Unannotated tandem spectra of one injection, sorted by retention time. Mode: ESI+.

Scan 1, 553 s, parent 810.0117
> (70.066,8)
> (172.097,7)
> (252.232,32)
> (280.227,58)
> (281.232,6)
> (351.265,19)
> (395.290,75)
> (396.292,11)
> (502.298,100)
> (503.302,16)

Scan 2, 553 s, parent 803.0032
> (70.066,11)
> (252.233,43)
> (280.228,80)
> (281.231,8)
> (351.264,26)
> (395.291,100)
> (396.294,18)
> (488.284,26)
> (502.299,98)
> (503.303,15)

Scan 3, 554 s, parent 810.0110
> (70.066,9)
> (252.233,33)
> (280.227,61)
> (281.231,7)
> (351.265,21)
> (395.291,66)
> (396.294,11)
> (409.306,6)
> (502.299,100)
> (503.303,17)

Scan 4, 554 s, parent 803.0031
> (70.066,10)
> (252.232,47)
> (280.227,72)
> (281.230,10)
> (351.265,26)
> (395.291,98)
> (396.295,15)
> (488.282,35)
> (502.298,100)
> (503.301,18)

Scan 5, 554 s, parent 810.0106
> (70.066,7)
> (252.232,30)
> (280.228,54)
> (281.231,8)
> (294.243,5)
> (351.264,16)
> (395.291,65)
> (396.295,10)
> (502.299,100)
> (503.302,18)

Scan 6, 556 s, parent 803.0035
> (70.066,11)
> (252.232,49)
> (280.227,80)
> (281.231,9)
> (351.265,29)
> (395.291,100)
> (396.293,16)
> (488.283,39)
> (502.298,76)
> (503.303,11)

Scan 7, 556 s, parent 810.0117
> (70.066,6)
> (252.232,31)
> (280.228,54)
> (281.231,7)
> (351.264,17)
> (395.291,67)
> (396.295,11)
> (409.307,6)
> (502.299,100)
> (503.302,16)

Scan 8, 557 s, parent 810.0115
> (70.066,6)
> (252.233,28)
> (280.228,50)
> (281.231,5)
> (294.243,5)
> (351.265,16)
> (395.291,66)
> (396.295,10)
> (502.300,100)
> (503.303,20)

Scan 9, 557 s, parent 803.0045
> (70.066,9)
> (252.232,45)
> (280.227,82)
> (281.231,9)
> (351.265,24)
> (395.291,100)
> (396.296,15)
> (488.283,46)
> (502.299,85)
> (503.302,11)

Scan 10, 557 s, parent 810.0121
> (252.232,28)
> (280.227,47)
> (281.231,6)
> (351.265,13)
> (395.291,68)
> (396.295,9)
> (409.308,7)
> (488.285,5)
> (502.299,100)
> (503.302,20)

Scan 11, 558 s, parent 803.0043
> (252.232,39)
> (280.227,67)
> (281.231,8)
> (351.265,21)
> (395.291,100)
> (396.294,15)
> (488.283,51)
> (489.287,7)
> (502.298,80)
> (503.301,14)

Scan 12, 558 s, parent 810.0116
> (70.065,6)
> (252.232,31)
> (280.227,55)
> (281.230,7)
> (351.265,17)
> (395.291,69)
> (396.295,9)
> (409.305,5)
> (502.299,100)
> (503.301,20)

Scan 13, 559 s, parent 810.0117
> (252.232,28)
> (280.227,46)
> (281.231,6)
> (294.243,4)
> (351.265,15)
> (395.291,66)
> (396.295,10)
> (409.307,6)
> (502.299,100)
> (503.302,19)

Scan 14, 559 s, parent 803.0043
> (70.065,11)
> (252.232,53)
> (280.227,82)
> (351.265,24)
> (395.291,100)
> (396.294,17)
> (488.283,75)
> (489.287,11)
> (502.298,63)
> (503.302,11)

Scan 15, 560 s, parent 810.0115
> (252.232,27)
> (280.227,45)
> (281.231,5)
> (294.243,4)
> (351.264,16)
> (395.291,68)
> (396.295,10)
> (409.306,6)
> (502.299,100)
> (503.302,20)

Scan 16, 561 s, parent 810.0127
> (252.232,31)
> (280.227,47)
> (281.230,6)
> (351.264,18)
> (395.291,73)
> (396.295,11)
> (409.306,8)
> (488.284,5)
> (502.299,100)
> (503.302,23)

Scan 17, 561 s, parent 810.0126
> (252.232,29)
> (280.227,48)
> (281.230,5)
> (351.264,18)
> (395.291,67)
> (396.294,11)
> (409.306,7)
> (488.283,4)
> (502.298,100)
> (503.302,23)

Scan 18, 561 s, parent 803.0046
> (70.066,11)
> (252.233,41)
> (280.227,70)
> (351.265,22)
> (395.291,88)
> (396.295,13)
> (409.307,13)
> (488.283,100)
> (489.287,14)
> (502.299,20)

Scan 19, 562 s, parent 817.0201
> (70.065,5)
> (252.234,13)
> (266.247,10)
> (280.227,30)
> (294.243,16)
> (351.264,9)
> (395.291,28)
> (409.306,21)
> (502.298,100)
> (503.301,19)

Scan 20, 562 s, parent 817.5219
> (70.065,6)
> (252.233,18)
> (266.248,11)
> (280.227,31)
> (294.243,19)
> (351.265,7)
> (395.291,30)
> (409.306,25)
> (502.299,100)
> (503.302,14)

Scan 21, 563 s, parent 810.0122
> (252.232,33)
> (280.227,49)
> (281.231,7)
> (294.243,5)
> (351.264,19)
> (395.291,71)
> (396.294,11)
> (409.306,7)
> (502.299,100)
> (503.302,24)

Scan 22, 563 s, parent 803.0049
> (252.232,36)
> (280.227,61)
> (294.243,19)
> (351.264,21)
> (395.291,80)
> (396.294,14)
> (409.307,26)
> (488.283,100)
> (489.285,15)
> (502.299,25)

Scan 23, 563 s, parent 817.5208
> (70.066,5)
> (252.232,12)
> (266.248,11)
> (280.227,23)
> (294.243,17)
> (365.280,5)
> (395.290,24)
> (409.306,21)
> (502.298,100)
> (503.301,18)

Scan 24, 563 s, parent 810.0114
> (252.232,31)
> (280.227,47)
> (281.231,6)
> (294.243,6)
> (351.264,19)
> (395.291,68)
> (396.294,13)
> (409.307,7)
> (502.299,100)
> (503.302,22)

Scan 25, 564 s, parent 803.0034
> (70.066,14)
> (252.232,43)
> (266.248,23)
> (280.227,58)
> (294.241,45)
> (351.263,15)
> (395.291,78)
> (409.306,56)
> (488.282,100)
> (502.298,40)

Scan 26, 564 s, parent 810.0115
> (252.232,30)
> (280.227,46)
> (281.230,6)
> (294.243,6)
> (351.264,18)
> (395.290,70)
> (396.294,13)
> (409.306,9)
> (502.298,100)
> (503.301,24)

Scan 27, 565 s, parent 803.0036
> (70.065,15)
> (252.232,22)
> (266.248,24)
> (280.227,37)
> (294.243,43)
> (365.281,16)
> (395.291,44)
> (409.306,59)
> (488.283,100)
> (502.299,30)

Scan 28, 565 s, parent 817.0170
> (252.233,14)
> (266.249,13)
> (280.228,31)
> (294.243,24)
> (351.265,9)
> (365.281,8)
> (395.291,26)
> (409.307,30)
> (502.299,100)
> (503.302,17)

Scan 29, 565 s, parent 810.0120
> (252.232,29)
> (280.227,45)
> (281.231,7)
> (294.243,5)
> (351.265,18)
> (395.291,66)
> (396.294,13)
> (409.307,8)
> (502.299,100)
> (503.302,24)

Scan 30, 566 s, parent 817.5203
> (252.232,12)
> (266.248,13)
> (280.227,25)
> (294.243,20)
> (351.264,8)
> (365.278,5)
> (395.291,26)
> (409.306,28)
> (502.298,100)
> (503.303,16)

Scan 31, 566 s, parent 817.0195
> (252.232,11)
> (266.248,12)
> (280.228,19)
> (294.243,22)
> (351.264,7)
> (365.279,6)
> (395.291,24)
> (409.306,28)
> (502.299,100)
> (503.301,20)

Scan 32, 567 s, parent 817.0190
> (252.232,10)
> (266.248,13)
> (280.227,21)
> (294.243,20)
> (351.264,6)
> (365.280,7)
> (395.291,21)
> (409.306,29)
> (502.299,100)
> (503.302,20)

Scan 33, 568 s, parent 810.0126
> (252.232,25)
> (266.248,11)
> (280.227,41)
> (294.243,17)
> (351.264,16)
> (395.290,58)
> (396.294,9)
> (409.306,25)
> (502.299,100)
> (503.301,22)

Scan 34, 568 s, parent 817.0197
> (266.248,24)
> (280.227,11)
> (294.242,45)
> (295.246,7)
> (365.279,15)
> (395.291,8)
> (409.306,53)
> (410.308,9)
> (502.298,100)
> (503.301,18)

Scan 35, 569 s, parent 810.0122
> (252.232,15)
> (266.248,21)
> (280.228,24)
> (294.243,33)
> (365.280,12)
> (395.291,34)
> (409.307,49)
> (488.283,15)
> (502.299,100)
> (503.302,19)

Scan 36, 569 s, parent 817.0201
> (70.066,4)
> (266.248,27)
> (280.227,4)
> (294.243,48)
> (295.247,6)
> (365.280,16)
> (409.306,60)
> (410.310,12)
> (502.298,100)
> (503.301,19)

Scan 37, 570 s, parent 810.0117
> (266.248,33)
> (280.227,9)
> (294.243,53)
> (365.280,20)
> (395.291,12)
> (409.306,75)
> (410.310,12)
> (488.283,21)
> (502.299,100)
> (503.301,21)

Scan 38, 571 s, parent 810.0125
> (266.248,36)
> (294.243,57)
> (295.246,7)
> (365.280,21)
> (395.291,9)
> (409.307,78)
> (410.310,13)
> (488.283,24)
> (502.299,100)
> (503.301,22)

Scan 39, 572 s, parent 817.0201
> (70.066,5)
> (266.248,33)
> (267.252,4)
> (294.243,54)
> (295.246,6)
> (365.280,20)
> (409.307,73)
> (410.310,13)
> (502.299,100)
> (503.302,21)

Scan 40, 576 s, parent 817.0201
> (266.248,33)
> (267.251,3)
> (294.243,47)
> (295.246,7)
> (365.280,20)
> (409.306,70)
> (410.310,14)
> (502.298,100)
> (503.301,23)
> (817.019,3)

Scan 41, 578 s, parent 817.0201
> (266.248,29)
> (267.251,4)
> (294.243,48)
> (295.247,8)
> (365.280,21)
> (409.307,69)
> (410.310,14)
> (502.299,100)
> (503.302,23)
> (817.019,3)

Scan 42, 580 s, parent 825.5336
> (70.066,5)
> (266.248,24)
> (267.250,3)
> (294.243,47)
> (295.247,6)
> (365.280,14)
> (409.307,45)
> (410.312,7)
> (502.299,100)
> (503.302,16)

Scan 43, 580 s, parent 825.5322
> (70.066,5)
> (266.248,24)
> (267.251,4)
> (294.243,44)
> (295.246,5)
> (365.279,15)
> (409.307,48)
> (410.311,7)
> (502.298,100)
> (503.303,14)

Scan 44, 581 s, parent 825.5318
> (70.065,5)
> (266.248,25)
> (294.243,48)
> (295.246,6)
> (308.259,4)
> (365.281,17)
> (409.306,52)
> (410.311,9)
> (502.298,100)
> (503.302,16)

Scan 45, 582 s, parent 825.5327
> (70.065,8)
> (266.248,24)
> (294.243,52)
> (308.258,7)
> (365.280,17)
> (409.307,50)
> (410.311,8)
> (423.324,8)
> (502.299,100)
> (503.303,18)

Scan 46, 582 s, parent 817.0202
> (266.248,26)
> (267.251,3)
> (294.243,42)
> (295.246,6)
> (365.281,18)
> (409.307,66)
> (410.310,12)
> (502.299,100)
> (503.302,23)
> (817.021,3)

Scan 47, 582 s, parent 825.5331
> (266.249,18)
> (280.263,7)
> (294.243,52)
> (295.247,6)
> (308.260,8)
> (365.279,14)
> (409.307,38)
> (423.322,14)
> (502.299,100)
> (503.302,14)

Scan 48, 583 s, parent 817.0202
> (266.249,28)
> (294.243,49)
> (295.247,6)
> (308.259,4)
> (365.281,17)
> (409.307,64)
> (410.311,10)
> (423.322,6)
> (502.299,100)
> (503.303,20)

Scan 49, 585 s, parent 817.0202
> (266.248,24)
> (294.242,48)
> (308.258,12)
> (365.280,12)
> (409.306,49)
> (410.310,9)
> (423.322,15)
> (488.284,7)
> (502.298,100)
> (503.301,18)

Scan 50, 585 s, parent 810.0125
> (70.066,21)
> (266.249,24)
> (280.263,28)
> (294.243,48)
> (308.258,61)
> (409.307,49)
> (423.322,58)
> (486.304,20)
> (488.283,100)
> (502.300,29)

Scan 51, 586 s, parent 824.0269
> (70.066,13)
> (266.248,12)
> (280.263,20)
> (294.242,25)
> (308.258,37)
> (379.294,12)
> (409.307,17)
> (423.322,44)
> (502.298,100)
> (503.298,16)

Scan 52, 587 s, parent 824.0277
> (70.066,9)
> (280.263,25)
> (294.242,18)
> (308.259,39)
> (379.296,12)
> (409.306,16)
> (423.323,53)
> (424.325,10)
> (502.298,100)
> (503.301,18)

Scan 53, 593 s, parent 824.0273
> (70.066,7)
> (280.264,29)
> (281.267,3)
> (308.259,51)
> (309.262,7)
> (379.295,14)
> (423.322,55)
> (424.326,12)
> (502.299,100)
> (503.302,18)

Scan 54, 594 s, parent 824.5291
> (70.066,7)
> (280.264,28)
> (281.268,5)
> (308.258,56)
> (309.263,7)
> (379.296,15)
> (423.322,65)
> (424.325,12)
> (502.299,100)
> (503.302,16)

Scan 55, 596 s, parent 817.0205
> (70.066,14)
> (280.264,43)
> (308.258,82)
> (379.296,23)
> (409.307,13)
> (423.322,96)
> (424.325,18)
> (488.284,100)
> (489.285,15)
> (502.298,58)

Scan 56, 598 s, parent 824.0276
> (70.066,4)
> (280.264,24)
> (281.268,3)
> (308.259,52)
> (309.262,7)
> (379.297,14)
> (423.322,63)
> (424.326,11)
> (502.299,100)
> (503.302,20)

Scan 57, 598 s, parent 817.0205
> (70.065,21)
> (280.264,55)
> (308.258,98)
> (379.295,27)
> (409.306,14)
> (423.323,100)
> (424.324,20)
> (488.282,43)
> (502.298,95)
> (503.303,18)

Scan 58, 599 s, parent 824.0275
> (70.066,4)
> (280.264,29)
> (281.268,4)
> (308.259,51)
> (309.262,8)
> (379.296,17)
> (423.322,65)
> (424.326,13)
> (502.299,100)
> (503.302,22)

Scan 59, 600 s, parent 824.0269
> (70.066,4)
> (280.263,31)
> (281.267,4)
> (308.258,50)
> (309.262,9)
> (379.295,19)
> (423.322,68)
> (424.325,14)
> (502.299,100)
> (503.302,23)

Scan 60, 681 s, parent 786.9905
> (70.066,16)
> (224.202,30)
> (238.217,15)
> (252.196,39)
> (266.212,18)
> (323.236,16)
> (367.260,100)
> (368.262,13)
> (381.276,43)
> (382.284,7)

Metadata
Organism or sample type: Streptomyces sp. BRA-346
Instrument: ESI-qQTOF Impact II
Method: positive mode UPLC-MS/MS
Extract: ethyl acetate crude extract
Medium: ISP2
Study: Streptomyces sp. BRA-346 CultureMediaVariation
MassIVE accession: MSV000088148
